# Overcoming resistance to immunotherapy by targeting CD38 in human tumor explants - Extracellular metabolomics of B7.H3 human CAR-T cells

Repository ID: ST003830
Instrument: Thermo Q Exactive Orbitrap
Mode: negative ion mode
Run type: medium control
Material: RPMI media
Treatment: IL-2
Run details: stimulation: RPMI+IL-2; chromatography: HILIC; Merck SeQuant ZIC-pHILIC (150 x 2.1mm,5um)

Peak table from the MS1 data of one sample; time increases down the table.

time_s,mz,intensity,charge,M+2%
431,323.061,2.3e6,-,-
431,439.089,2.0e6,-,-
431,469.100,2.0e6,-,-
431,144.030,1.9e6,-,-
431,201.040,1.8e6,-,-
431,210.038,1.5e6,-,-
431,324.033,1.4e6,-,-
431,196.061,1.0e6,-,-
431,163.061,7.6e5,-,-
431,285.025,7.3e5,-,-
431,116.067,7.0e5,-,-
431,248.077,6.7e5,-,-
431,292.082,6.1e5,-,-
431,377.072,6.1e5,-,-
431,230.103,6.0e5,-,-
431,362.018,5.9e5,-,-
431,273.061,4.1e5,-,-
431,339.122,3.4e5,-,-
432,168.077,1.8e6,-,-
432,291.035,1.8e6,-,-
432,146.045,1.8e6,-,-
432,226.083,1.6e6,-,-
432,246.061,1.4e6,-,-
432,142.998,1.2e6,-,-
432,193.035,1.2e6,-,-
432,331.066,1.2e6,-,-
432,191.030,1.2e6,-,-
432,131.009,1.1e6,-,-
432,319.047,1.1e6,-,-
432,126.019,9.1e5,-,-
432,303.052,8.8e5,-,-
432,83.014,7.9e5,-,-
432,247.063,7.0e5,-,-
432,417.067,6.6e5,-,-
432,293.113,6.5e5,-,-
432,275.057,6.3e5,-,-
432,186.017,6.1e5,-,-
432,363.056,5.9e5,-,-
432,221.066,5.8e5,-,-
432,156.030,5.7e5,-,-
432,198.040,5.6e5,-,-
432,203.019,5.5e5,-,-
432,235.045,4.8e5,-,-
432,407.063,4.7e5,-,-
432,391.068,4.5e5,-,-
432,389.072,4.5e5,-,-
432,82.030,4.3e5,-,-
432,73.029,4.2e5,-,-
432,438.093,4.2e5,-,-
432,393.047,4.2e5,-,-
432,169.086,4.2e5,-,-
432,349.058,4.2e5,-,-
432,361.058,4.2e5,-,-
432,141.019,3.8e5,-,-
432,230.066,3.7e5,-,-
433,127.997,2.4e6,-,-
433,128.050,2.0e6,-,-
433,176.002,1.7e6,-,-
433,335.061,1.3e6,-,-
433,203.036,1.2e6,-,-
433,71.014,1.2e6,-,-
433,139.998,1.0e6,-,-
433,330.063,9.2e5,-,-
433,329.051,8.3e5,-,-
433,317.018,8.2e5,-,-
433,363.037,7.6e5,-,-
433,140.986,7.2e5,-,-
433,347.042,6.6e5,-,-
433,273.042,6.6e5,-,-
433,231.031,6.1e5,-,-
433,247.045,5.7e5,-,-
433,345.063,5.6e5,-,-
433,389.052,5.0e5,-,-
433,113.024,4.2e5,-,-
433,369.007,4.0e5,-,-
433,301.056,3.2e5,-,-
433,199.097,2.9e5,-,-
434,383.046,2.0e6,1,-
434,277.056,2.0e6,-,-
434,259.129,1.5e6,-,-
434,199.024,1.5e6,-,-
434,180.033,1.5e6,-,-
434,257.986,1.2e6,-,-
434,158.014,1.0e6,-,-
434,274.056,8.3e5,-,-
434,172.025,7.9e5,-,-
434,165.991,7.3e5,-,-
434,98.024,5.8e5,-,-
434,126.987,4.8e5,-,-
434,173.025,4.3e5,-,-
434,213.040,2.5e5,-,-
435,283.118,1.2e6,-,-
435,117.068,7.6e5,-,-
435,205.035,5.6e5,-,-
435,427.133,3.6e5,-,-
435,270.101,3.2e5,-,-
435,437.140,2.6e5,-,-
437,146.966,1.6e6,-,-
437,289.056,7.5e5,-,-
437,128.076,7.4e5,-,-
437,186.077,6.4e5,-,-
437,290.944,6.0e5,-,-
437,339.104,5.3e5,-,-
437,121.082,3.0e5,-,-
437,200.020,3.0e5,-,-
438,159.066,1.9e6,-,-
438,116.076,1.2e6,-,-
438,127.004,1.0e6,-,-
438,232.924,7.0e5,-,-
438,359.062,6.4e5,-,-
438,115.076,4.8e5,-,-
438,161.045,3.9e5,-,-
438,248.973,2.8e5,-,-
438,301.041,2.7e5,-,-
438,158.082,2.7e5,-,-
438,203.082,2.6e5,-,-
438,277.024,2.6e5,-,-
438,210.077,2.5e5,-,-
439,254.015,1.5e6,-,-
439,304.067,1.2e6,-,-
439,229.035,9.0e5,-,-
439,114.051,7.0e5,-,-
439,197.045,3.2e5,-,-
439,208.059,2.4e5,-,-
440,214.021,1.1e6,-,-
440,245.030,1.1e6,1,-
440,236.004,4.8e5,-,-
440,108.020,4.1e5,-,-
440,187.097,3.8e5,-,-
440,173.056,3.3e5,-,-
440,371.094,2.7e5,-,-
441,161.009,2.1e6,-,-
441,170.996,1.4e6,-,-
441,114.059,7.6e5,-,-
441,152.023,6.0e5,-,-
441,156.077,5.1e5,-,-
441,187.041,4.6e5,-,-
441,114.061,4.2e5,-,-
441,219.077,3.3e5,-,-
442,263.040,8.6e5,1,-
442,190.009,4.4e5,-,-
442,244.046,3.4e5,-,-
442,86.025,3.4e5,-,-
442,145.050,2.9e5,-,-
442,280.068,2.6e5,-,-
442,308.098,2.5e5,-,-
444,319.067,1.0e6,-,-
444,203.056,4.1e5,-,-
445,391.088,6.3e5,-,-
445,215.837,5.6e5,-,-
445,361.077,4.8e5,-,-
445,115.053,4.6e5,-,-
445,278.938,3.6e5,-,-
445,316.739,2.9e5,-,-
445,224.803,2.4e5,-,-
446,112.051,2.9e5,-,-
446,217.835,2.6e5,-,-
447,293.996,1.2e6,-,-
447,100.985,1.0e6,-,-
447,114.052,9.0e5,-,-
447,391.032,8.6e5,1,-
447,251.003,3.2e5,-,-
447,318.932,3.1e5,-,-
447,390.036,2.8e5,-,-
448,351.074,1.9e6,-,-
448,166.054,1.9e6,1,-
448,154.947,1.8e6,-,-
448,287.057,1.2e6,-,-
448,173.957,4.8e5,-,-
448,350.077,4.8e5,-,-
448,181.025,4.8e5,-,-
448,182.045,3.7e5,-,-
448,239.140,3.7e5,-,-
448,241.035,3.7e5,-,-
448,460.077,2.9e5,-,-
448,281.150,2.7e5,-,-
449,371.974,8.9e5,-,-
449,450.948,2.5e5,-,-
450,461.073,1.0e6,1,-
450,390.981,3.8e5,-,-
452,187.108,6.1e5,-,-
452,340.052,4.8e5,-,-
452,331.091,4.1e5,-,-
452,239.019,4.1e5,-,-
452,201.003,3.0e5,-,-
452,169.098,2.9e5,-,-
452,465.105,2.9e5,-,-
452,352.077,2.7e5,-,-
453,287.040,7.2e5,-,-
453,469.083,6.0e5,-,-
453,180.056,5.7e5,-,-
453,240.051,2.8e5,-,-
453,373.077,2.7e5,-,-
454,255.034,7.2e5,-,-
454,311.115,7.1e5,-,-
454,198.954,6.2e5,-,-
454,185.056,5.8e5,-,-
454,123.902,3.9e5,-,-
454,177.057,2.9e5,-,-
454,405.131,2.9e5,-,-
